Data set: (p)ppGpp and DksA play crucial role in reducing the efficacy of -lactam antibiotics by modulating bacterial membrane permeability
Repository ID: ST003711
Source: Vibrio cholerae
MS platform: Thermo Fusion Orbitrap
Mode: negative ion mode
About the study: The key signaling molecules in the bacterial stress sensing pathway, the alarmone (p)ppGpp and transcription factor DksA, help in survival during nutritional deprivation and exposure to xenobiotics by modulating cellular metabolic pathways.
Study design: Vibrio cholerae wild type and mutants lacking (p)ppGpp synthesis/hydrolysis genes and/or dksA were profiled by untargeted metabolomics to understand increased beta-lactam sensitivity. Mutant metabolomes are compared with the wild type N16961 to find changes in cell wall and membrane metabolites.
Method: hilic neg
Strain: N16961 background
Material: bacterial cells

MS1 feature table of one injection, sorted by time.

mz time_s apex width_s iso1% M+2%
294.1210 94 2.2e4 14 - -
102.9567 94 2.0e4 14 - -
300.8694 94 1.7e4 12 - -
142.0201 94 1.1e4 32 - -
324.9138 94 9.5e3 12 - -
388.6640 94 9.4e3 11 - -
276.8249 94 8.7e3 11 - -
374.8019 94 8.4e3 12 - -
376.7994 94 8.1e3 11 - -
357.1166 94 7.9e3 11 - -
248.9735 94 7.8e3 20 - -
384.8309 94 7.6e3 11 - -
140.9860 94 7.5e3 28 - -
338.9293 94 7.3e3 11 - -
104.9537 94 7.0e3 12 - -
118.9693 94 6.6e3 21 - -
356.7416 94 6.4e3 12 - -
380.8893 94 6.0e3 21 - -
257.9846 94 5.8e3 7 - -
390.6613 94 5.6e3 12 - -
160.9113 94 5.6e3 18 - -
352.7547 94 5.2e3 11 - -
350.7964 94 5.2e3 7 - -
272.0003 94 4.8e3 7 - -
317.0992 95 4.5e4 12 13 -
117.9285 95 4.3e4 23 - -
135.9208 95 3.4e4 16 - -
303.0836 95 2.4e4 11 - -
290.8406 95 1.8e4 14 - -
257.0781 95 1.5e4 12 - -
268.7932 95 1.4e4 14 - -
213.8798 95 1.4e4 16 - -
266.7961 95 1.4e4 12 - -
247.9557 95 1.3e4 11 - -
137.9178 95 1.2e4 12 - -
342.7259 95 9.4e3 11 - -
302.8668 95 7.6e3 12 - -
358.7388 95 5.9e3 7 - -
382.8865 95 5.8e3 21 - -
241.0831 97 5.5e4 14 - -
119.9468 97 3.0e4 16 - -
301.1043 97 2.6e4 11 - -
320.0737 97 2.4e4 12 - -
87.0450 97 2.2e4 32 - -
114.9339 97 1.9e4 21 - -
287.0887 97 1.9e4 9 - -
261.8925 97 1.4e4 7 - -
119.0168 97 1.4e4 30 - -
121.9439 97 1.2e4 14 - -
98.9667 97 1.2e4 21 - -
106.0409 97 1.1e4 35 - -
109.0406 97 1.1e4 44 - -
391.0212 97 1.0e4 41 - -
990.1057 97 9.5e3 9 - -
190.8611 97 9.5e3 12 - -
263.8895 97 8.3e3 14 - -
160.9354 97 7.7e3 12 - -
248.1739 97 7.1e3 34 - -
158.9117 97 6.0e3 9 - -
406.9496 97 5.3e3 21 - -
276.8641 97 5.0e3 16 - -
316.7230 99 5.7e4 11 - -
155.8655 99 5.4e4 9 - -
484.5568 99 4.5e4 11 - -
259.8163 99 4.4e4 9 - -
318.7202 99 4.3e4 9 - -
466.5853 99 3.5e4 9 - -
554.4949 99 3.5e4 9 - -
314.7260 99 3.2e4 11 - -
464.5881 99 2.8e4 9 - -
630.4248 99 2.8e4 9 - -
706.3545 99 2.8e4 9 - -
478.5651 99 2.6e4 9 - -
540.5180 99 2.5e4 11 - -
392.6528 99 2.5e4 9 - -
538.5208 99 2.4e4 7 - -
688.3834 99 2.2e4 7 - -
542.5154 99 2.2e4 9 - -
560.4867 99 2.1e4 11 - -
390.6554 99 2.1e4 9 - -
486.5541 99 2.0e4 9 - -
628.4275 99 2.0e4 9 - -
468.5827 99 1.9e4 9 - -
690.3807 99 1.9e4 14 - -
634.4195 99 1.9e4 9 - -
614.4508 99 1.9e4 7 - -
176.0386 99 1.8e4 21 - -
616.4481 99 1.8e4 9 - -
320.7174 99 1.7e4 9 - -
128.9990 99 1.7e4 7 - -
219.8455 99 1.7e4 7 - -
692.3778 99 1.5e4 7 - -
166.8343 99 1.5e4 9 - -
304.0788 99 1.5e4 9 - -
986.1116 99 1.5e4 5 - -
612.4537 99 1.4e4 5 - -
300.7490 99 1.3e4 9 - -
988.1087 99 1.3e4 9 - -
394.6501 99 1.3e4 7 - -
618.4453 99 1.3e4 9 - -
138.0559 99 1.2e4 23 - -
544.5125 99 1.2e4 9 - -
764.3138 99 1.2e4 11 - -
201.8021 99 1.2e4 7 - -
154.8686 99 1.2e4 14 - -
470.5800 99 1.1e4 11 - -
146.9658 99 1.1e4 14 - -
686.3869 99 1.0e4 12 - -
702.3601 99 9.8e3 14 - -
778.2901 99 8.2e3 11 - -
326.1878 99 7.9e3 30 - -
766.3110 99 7.0e3 9 - -
88.0402 99 6.9e3 25 - -
134.8659 99 6.6e3 25 - -
372.9885 99 6.1e3 9 - -
110.0246 99 5.2e3 11 - -
480.5622 101 5.8e4 9 - -
336.6916 101 5.6e4 11 - -
556.4921 101 4.7e4 9 - -
410.6241 101 3.8e4 9 - -
558.4894 101 3.6e4 11 - -
186.8284 101 3.4e4 11 - -
181.0506 101 3.1e4 30 - -
404.6324 101 2.9e4 9 - -
331.1009 101 2.9e4 21 - -
242.7904 101 2.8e4 9 - -
262.7589 101 2.7e4 11 - -
240.7933 101 2.4e4 9 - -
96.9220 101 2.4e4 12 - -
632.4218 101 2.1e4 9 - -
704.3575 101 1.9e4 9 - -
708.3518 101 1.8e4 9 - -
231.0446 101 1.8e4 9 - -
166.8605 101 1.8e4 11 - -
201.0405 101 1.7e4 25 - -
244.7875 101 1.6e4 9 - -
338.6888 101 1.4e4 11 - -
412.6216 101 1.4e4 9 - -
138.8899 101 1.3e4 12 - -
192.0336 101 1.1e4 7 - -
155.9110 101 1.0e4 7 - -
552.4975 101 1.0e4 9 - -
780.2874 101 9.9e3 16 - -
710.3493 101 9.7e3 9 - -
636.4168 101 9.4e3 9 - -
782.2852 101 8.7e3 11 - -
267.0215 101 7.7e3 7 - -
562.4840 101 7.1e3 11 - -
185.0567 101 6.6e3 23 - -
158.1266 101 6.0e3 25 - -
197.0568 101 5.3e3 7 - -
208.9346 102 3.3e4 11 - -
166.8350 102 3.1e4 12 - -
130.8891 102 2.9e4 16 - -
222.9681 102 2.9e4 16 - -
100.9335 102 2.5e4 14 - -
128.8920 102 2.5e4 18 - -
170.9968 102 2.5e4 14 - -
164.8380 102 2.4e4 16 - -
229.0289 102 2.3e4 20 - -
166.9837 102 2.2e4 16 - -
144.9233 102 2.0e4 7 - -
168.8575 102 1.6e4 9 - -
329.1528 102 1.4e4 53 - -
210.9316 102 1.4e4 16 - -
168.8319 102 1.3e4 12 - -
158.8466 102 1.3e4 12 - -
312.1722 102 1.1e4 28 - -
237.8350 102 1.1e4 9 - -
202.9605 102 1.1e4 14 - -
132.9233 102 1.0e4 11 - -
161.8422 102 1.0e4 16 - -
221.9706 102 9.0e3 9 - -
160.8436 102 8.4e3 30 - -
159.8451 102 7.6e3 11 - -
173.0042 102 7.5e3 21 - -
222.0772 102 7.5e3 7 - -
235.8378 102 6.4e3 7 - -
435.2520 102 6.2e3 9 - -
300.1931 102 4.8e3 23 - -
112.8969 104 4.6e4 51 - -
146.8666 104 3.6e4 23 - -
144.8696 104 3.3e4 23 - -
409.2363 104 1.4e4 18 - -
114.8940 104 1.1e4 23 - -
148.8637 104 1.0e4 16 - -
336.2677 104 9.8e3 9 - -
851.2933 104 9.3e3 9 - -
132.8862 104 8.1e3 20 - -
346.9284 104 7.4e3 25 - -
176.8433 104 6.4e3 12 - -
110.8998 106 5.4e4 53 - -
308.2364 106 2.1e4 11 - -
159.9392 106 1.2e4 21 - -
310.2335 106 7.1e3 9 - -
178.8430 106 7.0e3 18 - -
851.9599 106 6.5e3 9 - -
96.0089 106 6.4e3 43 - -
146.9965 110 3.6e4 16 - -
112.0168 110 2.2e4 14 - -
